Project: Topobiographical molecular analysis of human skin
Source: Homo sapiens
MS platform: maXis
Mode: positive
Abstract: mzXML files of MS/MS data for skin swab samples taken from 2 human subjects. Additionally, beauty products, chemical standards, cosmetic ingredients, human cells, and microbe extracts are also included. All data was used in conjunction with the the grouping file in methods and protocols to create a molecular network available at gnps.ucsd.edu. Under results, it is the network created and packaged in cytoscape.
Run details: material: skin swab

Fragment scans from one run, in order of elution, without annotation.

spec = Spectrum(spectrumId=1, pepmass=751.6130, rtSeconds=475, peakList=[(173.153, 999), (749.542, 822), (743.064, 533), (743.560, 511), (174.157, 478), (429.285, 411), (117.090, 400), (311.224, 389), (501.231, 311), (427.309, 289)])

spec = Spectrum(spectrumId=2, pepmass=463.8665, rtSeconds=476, peakList=[(455.326, 999), (173.153, 903), (214.155, 530), (455.829, 473), (185.133, 383), (243.176, 373), (453.350, 304), (272.199, 292), (115.111, 287), (231.194, 279)])

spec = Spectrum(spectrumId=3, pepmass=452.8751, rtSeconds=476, peakList=[(173.153, 999), (231.195, 612), (272.200, 391), (115.111, 363), (117.091, 328), (214.154, 304), (185.133, 245), (298.736, 239), (289.239, 232), (175.132, 228)])

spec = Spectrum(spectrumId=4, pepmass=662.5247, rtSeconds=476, peakList=[(145.122, 999), (289.236, 824), (641.498, 360), (658.546, 340), (659.536, 299), (642.500, 288), (291.221, 278), (657.479, 278), (102.069, 247), (211.101, 247)])

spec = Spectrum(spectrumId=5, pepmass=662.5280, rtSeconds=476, peakList=[(145.123, 999), (659.544, 643), (658.538, 436), (217.180, 390), (657.485, 379), (289.239, 356), (407.286, 344), (642.497, 321), (654.995, 287), (367.244, 276)])

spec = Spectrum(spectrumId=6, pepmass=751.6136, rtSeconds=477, peakList=[(115.110, 999), (175.134, 836), (231.194, 738), (173.152, 706), (117.092, 608), (743.050, 521), (429.275, 456), (233.176, 402), (743.569, 347), (102.075, 326)])

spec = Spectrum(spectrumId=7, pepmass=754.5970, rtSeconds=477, peakList=[(752.075, 999), (751.574, 846), (752.578, 501), (753.080, 191), (173.154, 174), (117.091, 154), (231.199, 120), (743.059, 71), (115.112, 50), (750.510, 46)])

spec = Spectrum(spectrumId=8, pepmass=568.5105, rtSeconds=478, peakList=[(551.449, 999), (552.453, 588), (133.086, 382), (313.313, 197), (177.113, 162), (221.138, 162), (327.198, 151), (553.460, 130), (358.342, 105), (357.339, 92)])

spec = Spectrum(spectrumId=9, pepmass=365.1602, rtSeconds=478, peakList=[(209.150, 999), (141.114, 960), (161.137, 922), (115.051, 845), (131.087, 845), (159.122, 845), (247.257, 845), (145.102, 807), (123.079, 730), (261.265, 730)])

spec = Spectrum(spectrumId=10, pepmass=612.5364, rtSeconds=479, peakList=[(595.478, 999), (371.229, 272), (596.479, 225), (133.086, 216), (177.112, 207), (597.484, 125), (134.087, 113), (203.128, 113), (365.132, 110), (372.244, 110)])

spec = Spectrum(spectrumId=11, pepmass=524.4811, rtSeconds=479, peakList=[(507.423, 999), (508.427, 334), (283.176, 155), (133.086, 121), (284.179, 108), (313.318, 97), (357.342, 80), (157.121, 65), (259.913, 58), (135.079, 50)])

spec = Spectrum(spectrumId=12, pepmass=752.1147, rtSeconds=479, peakList=[(173.154, 999), (115.112, 704), (117.089, 381), (231.195, 300), (743.549, 300), (233.174, 277), (174.158, 271), (743.058, 248), (175.133, 219), (365.128, 202)])

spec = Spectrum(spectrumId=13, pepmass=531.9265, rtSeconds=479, peakList=[(529.407, 999), (530.411, 468), (311.294, 94), (215.165, 64), (233.175, 63), (157.122, 55), (235.160, 49), (117.091, 47), (522.764, 38), (371.240, 34)])

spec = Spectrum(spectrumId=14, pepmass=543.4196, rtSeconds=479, peakList=[(531.896, 999), (540.911, 929), (540.411, 900), (541.412, 830), (157.122, 729), (532.400, 649), (534.377, 649), (264.178, 350), (282.210, 350), (291.724, 330)])

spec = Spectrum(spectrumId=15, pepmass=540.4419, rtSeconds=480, peakList=[(532.399, 999), (531.895, 669), (157.121, 524), (534.370, 442), (233.174, 363), (532.899, 281), (534.877, 248), (215.160, 227), (206.138, 177), (290.721, 165)])

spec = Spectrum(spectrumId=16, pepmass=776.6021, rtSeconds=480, peakList=[(317.191, 999), (485.334, 999), (772.601, 999), (349.190, 879), (506.344, 879), (512.159, 879), (763.726, 879), (177.116, 839), (200.093, 839), (219.208, 839)])

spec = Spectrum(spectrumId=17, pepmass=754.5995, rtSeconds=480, peakList=[(751.573, 999), (752.074, 887), (752.578, 403), (173.152, 256), (753.080, 169), (117.090, 110), (115.112, 102), (231.195, 65), (743.560, 54), (365.786, 53)])

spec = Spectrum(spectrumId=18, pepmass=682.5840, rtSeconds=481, peakList=[(665.517, 999), (133.086, 404), (667.527, 346), (383.354, 336), (365.130, 322), (666.525, 288), (177.111, 264), (339.322, 159), (415.251, 149), (353.220, 139)])

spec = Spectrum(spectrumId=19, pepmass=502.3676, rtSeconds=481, peakList=[(405.357, 999), (406.365, 380), (422.381, 87), (195.122, 79), (407.360, 75), (427.321, 53), (112.085, 51), (214.145, 45), (294.208, 45), (373.837, 45)])

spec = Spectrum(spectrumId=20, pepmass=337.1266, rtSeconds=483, peakList=[(335.186, 999), (160.970, 749), (249.139, 713), (293.271, 678), (335.227, 571)])

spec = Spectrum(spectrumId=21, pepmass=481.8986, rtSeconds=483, peakList=[(173.154, 999), (231.195, 385), (233.174, 333), (115.112, 265), (463.401, 225), (298.739, 218), (117.091, 214), (269.720, 205), (175.133, 191), (243.177, 176)])

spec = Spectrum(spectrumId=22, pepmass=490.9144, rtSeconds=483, peakList=[(481.872, 999), (484.350, 584), (482.374, 516), (173.154, 457), (484.850, 293), (482.876, 242), (243.176, 168), (231.196, 165), (115.112, 164), (485.352, 143)])

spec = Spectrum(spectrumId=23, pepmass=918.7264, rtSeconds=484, peakList=[(789.995, 999), (311.295, 573), (677.980, 530), (565.966, 322), (321.931, 289), (247.934, 284), (433.949, 279), (675.992, 240), (341.939, 207), (250.908, 191)])

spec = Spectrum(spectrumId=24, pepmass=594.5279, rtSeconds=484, peakList=[(577.469, 999), (578.472, 498), (177.113, 263), (327.204, 211), (221.137, 145), (111.119, 112), (339.320, 110), (133.086, 106), (579.473, 97), (383.354, 88)])

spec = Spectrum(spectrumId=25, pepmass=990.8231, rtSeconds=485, peakList=[(986.657, 999), (272.817, 526), (495.376, 526), (250.188, 500), (307.250, 500), (430.147, 500), (365.128, 394), (945.723, 394), (987.695, 368)])

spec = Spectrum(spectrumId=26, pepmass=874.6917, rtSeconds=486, peakList=[(311.296, 999), (573.299, 678), (227.198, 603), (573.948, 490), (219.090, 452), (733.649, 452), (284.274, 415), (871.646, 415), (387.882, 396), (834.606, 396)])

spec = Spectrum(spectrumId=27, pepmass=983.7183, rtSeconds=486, peakList=[(573.299, 999), (260.943, 718), (951.263, 686), (537.264, 655), (826.393, 655), (945.740, 655), (187.017, 624), (512.775, 624), (656.496, 593), (980.680, 468)])

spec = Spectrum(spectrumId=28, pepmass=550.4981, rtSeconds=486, peakList=[(533.440, 999), (283.174, 300), (471.369, 242), (534.444, 214), (133.086, 118), (177.114, 109), (472.370, 109), (535.448, 90), (383.347, 68), (339.327, 67)])

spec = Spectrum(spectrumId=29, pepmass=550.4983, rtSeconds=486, peakList=[(533.442, 999), (471.365, 358), (534.443, 309), (283.174, 195), (133.086, 156), (472.368, 144), (535.448, 95), (177.114, 94), (339.327, 81), (467.407, 68)])

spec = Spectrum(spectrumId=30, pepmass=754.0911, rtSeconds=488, peakList=[(751.574, 999), (752.076, 968), (752.576, 450), (173.154, 133), (115.112, 91), (117.091, 76), (233.175, 76), (175.132, 67), (231.196, 66), (744.055, 48)])

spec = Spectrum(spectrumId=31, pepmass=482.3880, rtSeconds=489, peakList=[(173.153, 999), (115.112, 980), (214.155, 551), (231.197, 507), (272.195, 429), (269.721, 381), (270.221, 340), (233.173, 333), (243.176, 314), (117.090, 303)])

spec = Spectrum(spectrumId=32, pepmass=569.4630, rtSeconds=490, peakList=[(560.918, 999), (561.420, 710), (157.121, 572), (563.898, 440), (319.739, 373), (493.410, 361), (309.222, 265), (562.430, 265), (175.131, 241), (291.226, 241)])

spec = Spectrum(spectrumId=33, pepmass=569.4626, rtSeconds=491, peakList=[(560.918, 999), (561.419, 537), (561.924, 425), (563.397, 341), (273.201, 200), (157.123, 183), (233.178, 171), (264.179, 167), (215.162, 162), (493.413, 158)])

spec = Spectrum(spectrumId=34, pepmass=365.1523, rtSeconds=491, peakList=[(129.989, 999), (199.098, 814), (151.095, 777), (243.102, 777), (322.046, 740)])

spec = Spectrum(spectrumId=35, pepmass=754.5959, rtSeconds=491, peakList=[(752.074, 999), (751.573, 919), (752.577, 483), (753.080, 205), (173.153, 128), (115.111, 97), (231.195, 50), (117.090, 46), (233.175, 42), (744.070, 40)])

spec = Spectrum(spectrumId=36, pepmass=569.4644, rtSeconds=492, peakList=[(560.918, 999), (561.420, 475), (157.121, 220), (561.922, 215), (293.203, 166), (563.399, 158), (567.397, 148), (320.240, 125), (563.903, 123), (235.160, 120)])

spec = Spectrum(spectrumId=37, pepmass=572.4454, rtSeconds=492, peakList=[(569.934, 999), (569.428, 855), (561.924, 676), (157.121, 514), (560.916, 395), (493.405, 347), (570.434, 323), (570.938, 323), (561.418, 311), (290.726, 263)])

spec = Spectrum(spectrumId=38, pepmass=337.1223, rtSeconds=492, peakList=[(128.953, 999), (121.084, 727), (105.032, 696), (207.913, 636), (335.183, 605), (335.230, 575)])

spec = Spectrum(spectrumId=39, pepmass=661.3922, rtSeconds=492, peakList=[(541.408, 999), (653.459, 328), (650.963, 305), (527.799, 297), (542.413, 297), (651.487, 252), (652.494, 229), (581.470, 221), (557.398, 198), (466.361, 191)])

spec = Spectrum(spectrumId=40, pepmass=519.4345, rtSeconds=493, peakList=[(510.890, 999), (511.395, 641), (173.154, 394), (513.370, 254), (511.895, 245), (269.722, 233), (272.196, 226), (231.197, 181), (513.876, 166), (243.175, 159)])

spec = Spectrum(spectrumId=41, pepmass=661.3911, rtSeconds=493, peakList=[(541.403, 999), (142.935, 689), (582.486, 505), (650.964, 414), (581.394, 356), (659.470, 322), (372.793, 299), (542.412, 299), (265.109, 287), (617.350, 287)])

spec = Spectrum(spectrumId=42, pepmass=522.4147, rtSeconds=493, peakList=[(513.370, 999), (511.395, 944), (519.911, 780), (510.891, 756), (519.407, 621), (173.154, 542), (511.896, 477), (272.197, 437), (520.408, 403), (513.870, 388)])

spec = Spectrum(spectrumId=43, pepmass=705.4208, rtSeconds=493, peakList=[(585.433, 999), (586.442, 646), (365.135, 504), (366.141, 336), (601.434, 294), (142.943, 285), (338.196, 285), (239.087, 269), (304.215, 218), (604.443, 218)])

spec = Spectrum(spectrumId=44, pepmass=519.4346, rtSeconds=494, peakList=[(510.891, 999), (511.394, 656), (513.370, 340), (173.154, 332), (511.898, 204), (513.873, 196), (269.721, 193), (231.195, 181), (115.111, 134), (117.090, 129)])

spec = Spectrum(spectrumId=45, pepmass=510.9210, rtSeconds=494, peakList=[(173.155, 999), (269.719, 393), (231.195, 347), (115.111, 321), (270.220, 319), (117.090, 250), (233.173, 244), (298.738, 244), (243.176, 178), (241.201, 172)])

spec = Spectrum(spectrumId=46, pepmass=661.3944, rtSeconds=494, peakList=[(581.459, 999), (541.407, 957), (542.411, 853), (239.085, 832), (582.494, 832), (337.109, 749), (142.938, 708), (265.104, 687), (558.413, 624), (286.817, 458)])

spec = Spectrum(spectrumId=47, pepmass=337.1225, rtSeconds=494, peakList=[(209.188, 999), (109.066, 908), (257.145, 908), (151.095, 726)])

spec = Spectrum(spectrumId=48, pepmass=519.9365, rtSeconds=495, peakList=[(510.893, 999), (511.394, 695), (513.369, 397), (173.153, 287), (511.895, 231), (513.872, 194), (115.111, 194), (231.196, 142), (269.720, 122), (233.174, 117)])

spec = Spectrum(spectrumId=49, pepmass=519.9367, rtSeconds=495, peakList=[(510.892, 999), (511.394, 612), (513.369, 484), (173.153, 320), (513.870, 232), (511.894, 221), (115.111, 215), (231.195, 175), (269.719, 136), (214.155, 130)])

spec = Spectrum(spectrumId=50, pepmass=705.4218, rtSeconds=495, peakList=[(585.434, 999), (365.139, 561), (586.436, 510), (587.445, 248), (600.390, 241), (239.087, 219), (151.029, 190), (181.878, 182), (582.486, 182), (586.293, 182)])

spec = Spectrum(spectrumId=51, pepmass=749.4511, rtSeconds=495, peakList=[(173.154, 999), (231.194, 847), (269.721, 777), (629.457, 713), (115.109, 649), (298.742, 561), (630.463, 555), (233.175, 374), (289.239, 356), (648.471, 327)])

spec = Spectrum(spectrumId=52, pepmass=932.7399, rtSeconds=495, peakList=[(173.154, 999), (793.450, 999), (231.194, 969), (929.141, 726), (307.253, 696), (413.262, 636), (777.486, 636), (174.160, 606), (629.461, 606), (115.112, 575)])

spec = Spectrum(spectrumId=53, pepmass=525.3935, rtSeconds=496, peakList=[(522.384, 999), (522.886, 777), (513.872, 455), (521.882, 377), (514.371, 362), (513.369, 317), (523.387, 258), (173.153, 199), (243.176, 156), (231.194, 140)])

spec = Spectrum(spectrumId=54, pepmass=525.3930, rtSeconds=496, peakList=[(522.385, 999), (522.887, 549), (521.883, 536), (513.872, 480), (173.153, 259), (513.369, 208), (214.156, 169), (514.371, 152), (243.175, 119), (523.388, 111)])

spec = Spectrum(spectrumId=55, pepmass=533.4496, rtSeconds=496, peakList=[(525.414, 999), (486.848, 874), (524.908, 735), (289.236, 694), (530.876, 694), (531.338, 694), (521.853, 679), (173.150, 652), (531.374, 638), (525.916, 610)])

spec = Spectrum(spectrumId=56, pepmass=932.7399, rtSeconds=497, peakList=[(891.631, 999), (173.156, 833), (101.095, 721), (705.376, 721), (215.167, 611), (484.371, 583), (524.862, 583), (765.402, 583), (337.093, 555), (543.281, 555)])

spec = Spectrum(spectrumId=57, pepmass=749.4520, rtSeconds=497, peakList=[(173.153, 999), (629.455, 734), (115.112, 434), (214.150, 397), (269.720, 367), (298.739, 361), (117.090, 343), (630.463, 325), (231.199, 283), (265.109, 283)])

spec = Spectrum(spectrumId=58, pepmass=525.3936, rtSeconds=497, peakList=[(522.386, 999), (522.887, 656), (521.884, 421), (513.873, 416), (173.154, 197), (514.376, 194), (513.372, 157), (523.389, 156), (243.177, 107), (214.155, 102)])

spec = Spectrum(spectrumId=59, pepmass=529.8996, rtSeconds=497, peakList=[(521.359, 999), (524.908, 528), (521.862, 481), (115.110, 428), (231.193, 357), (526.366, 342), (117.091, 281), (289.233, 276), (522.861, 243), (309.698, 224)])

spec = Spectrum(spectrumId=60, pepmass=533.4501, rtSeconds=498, peakList=[(530.371, 999), (173.153, 655), (531.339, 592), (530.872, 551), (524.908, 505), (522.362, 477), (530.835, 436), (521.866, 402), (289.236, 391), (115.110, 310)])

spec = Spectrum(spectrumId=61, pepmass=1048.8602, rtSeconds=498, peakList=[(881.484, 999), (115.113, 500), (955.651, 439), (1044.714, 419), (536.891, 400), (895.848, 400), (959.438, 400), (1005.796, 400), (769.297, 380), (806.918, 380)])

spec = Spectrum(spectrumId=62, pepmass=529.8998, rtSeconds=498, peakList=[(521.358, 999), (173.153, 599), (524.908, 430), (522.853, 406), (522.363, 309), (525.404, 309), (526.367, 260), (307.101, 254), (280.180, 242), (521.860, 224)])

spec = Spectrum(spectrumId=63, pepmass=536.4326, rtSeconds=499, peakList=[(533.924, 999), (533.424, 882), (525.407, 433), (532.847, 419), (533.342, 382), (533.851, 301), (534.425, 294), (526.406, 272), (534.490, 264), (524.907, 257)])

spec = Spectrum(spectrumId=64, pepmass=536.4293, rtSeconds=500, peakList=[(533.420, 999), (533.921, 655), (525.416, 409), (524.908, 377), (115.110, 328), (532.847, 328), (510.879, 311), (173.153, 287), (533.857, 287), (327.770, 238)])

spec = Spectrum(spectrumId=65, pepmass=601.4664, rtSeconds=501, peakList=[(598.953, 999), (599.462, 630), (598.453, 541), (590.441, 516), (157.122, 452), (590.950, 337), (524.379, 261), (365.134, 255), (592.912, 223), (598.389, 210)])

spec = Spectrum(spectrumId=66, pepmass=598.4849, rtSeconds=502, peakList=[(589.939, 999), (590.438, 723), (215.161, 462), (231.192, 313), (590.944, 313), (592.908, 283), (595.914, 283), (157.121, 268), (319.742, 238), (233.172, 209)])

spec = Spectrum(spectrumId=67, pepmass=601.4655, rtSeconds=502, peakList=[(598.956, 999), (598.451, 989), (599.461, 683), (590.438, 413), (157.120, 316), (589.937, 260), (590.940, 219), (233.180, 209), (524.356, 204), (591.442, 199)])

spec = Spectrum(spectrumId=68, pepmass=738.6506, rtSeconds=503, peakList=[(145.123, 999), (217.180, 423), (289.238, 385), (721.587, 153), (361.295, 141), (433.354, 134), (290.243, 132), (146.124, 109), (649.522, 103), (173.153, 88)])

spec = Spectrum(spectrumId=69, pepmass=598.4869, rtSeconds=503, peakList=[(590.439, 999), (157.122, 908), (589.937, 622), (592.920, 580), (215.163, 531), (592.419, 454), (590.936, 405), (596.416, 391), (595.921, 286), (107.967, 279)])

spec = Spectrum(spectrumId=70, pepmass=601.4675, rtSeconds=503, peakList=[(598.452, 999), (598.957, 999), (590.440, 511), (599.456, 460), (589.940, 400), (233.168, 344), (592.414, 297), (351.234, 214), (215.164, 200), (599.958, 195)])

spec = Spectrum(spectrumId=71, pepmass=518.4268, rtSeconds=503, peakList=[(510.890, 999), (511.394, 576), (513.368, 390), (269.720, 312), (173.152, 306), (511.901, 304), (513.871, 221), (117.090, 173), (243.175, 133), (115.111, 129)])

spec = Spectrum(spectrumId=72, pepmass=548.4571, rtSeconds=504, peakList=[(540.413, 999), (539.914, 972), (173.152, 627), (542.890, 618), (542.393, 569), (269.721, 515), (115.111, 358), (301.223, 296), (540.919, 278), (231.190, 246)])

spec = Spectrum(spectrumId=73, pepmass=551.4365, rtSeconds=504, peakList=[(548.426, 999), (548.931, 818), (542.391, 621), (540.416, 559), (173.154, 502), (115.112, 489), (549.431, 477), (231.197, 452), (542.891, 325), (539.914, 296)])

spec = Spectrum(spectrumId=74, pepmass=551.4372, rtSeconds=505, peakList=[(548.426, 999), (548.927, 950), (540.413, 635), (542.388, 601), (173.153, 589), (549.429, 495), (540.914, 441), (539.910, 341), (542.889, 307), (269.718, 208)])

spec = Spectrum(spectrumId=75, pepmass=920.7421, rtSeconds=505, peakList=[(789.993, 999), (677.977, 976), (229.920, 606), (453.947, 433), (321.927, 417), (565.968, 378), (247.933, 362), (790.981, 338), (657.967, 315), (523.954, 291)])

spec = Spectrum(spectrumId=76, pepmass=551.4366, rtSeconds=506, peakList=[(548.929, 999), (540.415, 808), (548.427, 750), (539.913, 735), (173.153, 591), (549.429, 500), (542.391, 418), (540.916, 327), (542.892, 261), (231.194, 209)])

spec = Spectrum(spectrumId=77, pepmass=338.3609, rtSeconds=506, peakList=[(321.316, 999), (192.180, 519), (109.104, 500), (265.248, 500), (136.114, 442), (91.056, 423), (139.108, 423), (213.834, 384), (303.316, 384), (128.107, 365)])

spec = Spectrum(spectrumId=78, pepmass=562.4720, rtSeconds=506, peakList=[(560.389, 999), (559.896, 830), (559.390, 792), (554.428, 701), (558.886, 701), (553.925, 688), (551.385, 636), (231.192, 428), (173.152, 376), (550.876, 363)])

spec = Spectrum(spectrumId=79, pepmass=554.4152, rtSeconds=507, peakList=[(551.405, 999), (551.906, 685), (550.903, 646), (542.892, 305), (552.408, 185), (543.394, 173), (542.391, 164), (173.153, 126), (115.112, 114), (272.198, 89)])

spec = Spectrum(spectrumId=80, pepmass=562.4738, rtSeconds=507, peakList=[(559.398, 999), (173.153, 866), (115.112, 844), (553.921, 788), (559.359, 699), (559.886, 677), (554.430, 610), (551.372, 510), (117.093, 466), (539.900, 411)])

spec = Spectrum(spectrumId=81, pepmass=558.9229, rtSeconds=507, peakList=[(550.374, 999), (173.156, 965), (550.879, 683), (555.383, 512), (553.926, 470), (231.193, 410), (289.236, 359), (115.110, 342), (551.379, 307), (309.211, 265)])

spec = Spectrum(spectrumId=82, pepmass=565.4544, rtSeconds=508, peakList=[(562.943, 999), (562.438, 841), (563.443, 639), (563.950, 265), (542.391, 192), (562.378, 192), (231.199, 179), (554.432, 169), (553.935, 149), (554.934, 132)])

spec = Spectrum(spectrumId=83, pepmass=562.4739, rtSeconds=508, peakList=[(553.930, 999), (554.429, 934), (559.393, 865), (173.152, 856), (559.891, 481), (550.379, 393), (554.928, 389), (550.879, 370), (560.373, 342), (231.198, 259)])

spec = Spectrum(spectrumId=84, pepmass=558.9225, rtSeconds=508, peakList=[(550.378, 999), (550.885, 972), (553.929, 841), (173.152, 548), (555.429, 310), (115.111, 293), (551.379, 272), (554.429, 272), (280.182, 266), (555.383, 266)])

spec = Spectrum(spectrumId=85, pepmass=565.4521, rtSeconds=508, peakList=[(562.944, 999), (562.442, 505), (563.445, 366), (562.367, 174), (554.434, 127), (173.151, 114), (553.932, 104), (561.867, 89), (554.933, 80), (115.111, 76)])

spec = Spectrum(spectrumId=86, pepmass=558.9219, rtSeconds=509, peakList=[(550.382, 999), (550.882, 900), (553.931, 500), (173.154, 450), (115.112, 384), (309.208, 338), (551.381, 325), (554.427, 283), (231.195, 276), (555.393, 266)])

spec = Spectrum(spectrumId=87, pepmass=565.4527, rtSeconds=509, peakList=[(562.946, 999), (562.443, 934), (563.448, 572), (553.926, 225), (554.429, 189), (173.153, 157), (562.869, 153), (554.925, 123), (561.871, 121), (562.371, 119)])

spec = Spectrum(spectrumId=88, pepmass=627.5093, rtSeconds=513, peakList=[(553.380, 999), (619.462, 944), (157.123, 630), (553.883, 576), (99.078, 510), (233.172, 488), (554.395, 434), (621.451, 434), (624.941, 423), (622.438, 412)])

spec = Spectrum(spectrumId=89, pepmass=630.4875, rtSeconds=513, peakList=[(627.975, 999), (627.474, 635), (628.476, 410), (553.877, 174), (619.466, 157), (618.961, 151), (215.163, 142), (620.455, 122), (621.944, 114), (628.933, 114)])

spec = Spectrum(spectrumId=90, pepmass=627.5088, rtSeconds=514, peakList=[(619.461, 999), (624.939, 760), (618.958, 640), (157.118, 606), (290.731, 342), (621.429, 342), (625.938, 299), (487.325, 273), (625.439, 248), (215.163, 239)])

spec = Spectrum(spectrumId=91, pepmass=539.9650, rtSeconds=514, peakList=[(173.154, 999), (115.112, 631), (269.719, 541), (117.091, 533), (231.193, 434), (243.173, 427), (233.175, 349), (298.741, 332), (214.156, 302), (272.199, 284)])

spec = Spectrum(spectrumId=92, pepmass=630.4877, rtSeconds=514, peakList=[(627.979, 999), (627.473, 883), (628.474, 675), (619.459, 358), (157.123, 290), (175.133, 167), (618.958, 167), (215.168, 164), (261.707, 136), (619.967, 126)])

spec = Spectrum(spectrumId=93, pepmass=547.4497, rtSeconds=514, peakList=[(539.913, 999), (540.414, 598), (173.153, 310), (542.390, 236), (540.915, 227), (298.740, 173), (117.090, 163), (231.195, 146), (115.111, 140), (233.173, 122)])

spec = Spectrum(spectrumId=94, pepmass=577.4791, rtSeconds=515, peakList=[(568.934, 999), (569.434, 783), (569.937, 273), (571.410, 273), (173.154, 207), (231.195, 204), (298.746, 172), (328.254, 150), (269.719, 125), (365.137, 125)])

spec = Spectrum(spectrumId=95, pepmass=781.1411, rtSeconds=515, peakList=[(115.112, 999), (173.153, 963), (117.091, 698), (174.159, 457), (365.138, 421), (337.098, 409), (772.069, 409), (779.556, 409), (778.582, 385), (231.204, 373)])

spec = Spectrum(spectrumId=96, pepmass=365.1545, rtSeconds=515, peakList=[(243.098, 999), (161.938, 500), (281.959, 500), (140.955, 454), (149.015, 454), (363.208, 454), (192.911, 431)])

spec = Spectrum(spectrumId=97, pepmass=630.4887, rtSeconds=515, peakList=[(627.472, 999), (627.973, 938), (628.475, 519), (618.959, 480), (628.975, 431), (619.461, 381), (621.430, 314), (619.970, 270), (157.122, 254), (158.126, 210)])

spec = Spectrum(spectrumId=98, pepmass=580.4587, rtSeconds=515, peakList=[(577.948, 999), (577.445, 681), (568.933, 564), (578.448, 484), (569.434, 401), (571.410, 326), (569.936, 243), (115.110, 199), (231.194, 189), (571.906, 173)])

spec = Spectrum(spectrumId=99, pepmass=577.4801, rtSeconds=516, peakList=[(568.934, 999), (569.435, 725), (571.411, 367), (569.936, 362), (173.152, 229), (231.192, 200), (571.917, 197), (233.175, 185), (117.091, 165), (572.415, 163)])

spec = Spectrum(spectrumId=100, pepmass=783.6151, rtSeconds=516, peakList=[(781.095, 999), (780.593, 751), (781.593, 601), (782.099, 244), (173.152, 175), (115.110, 100), (117.091, 96), (231.195, 89), (175.135, 75), (233.174, 70)])
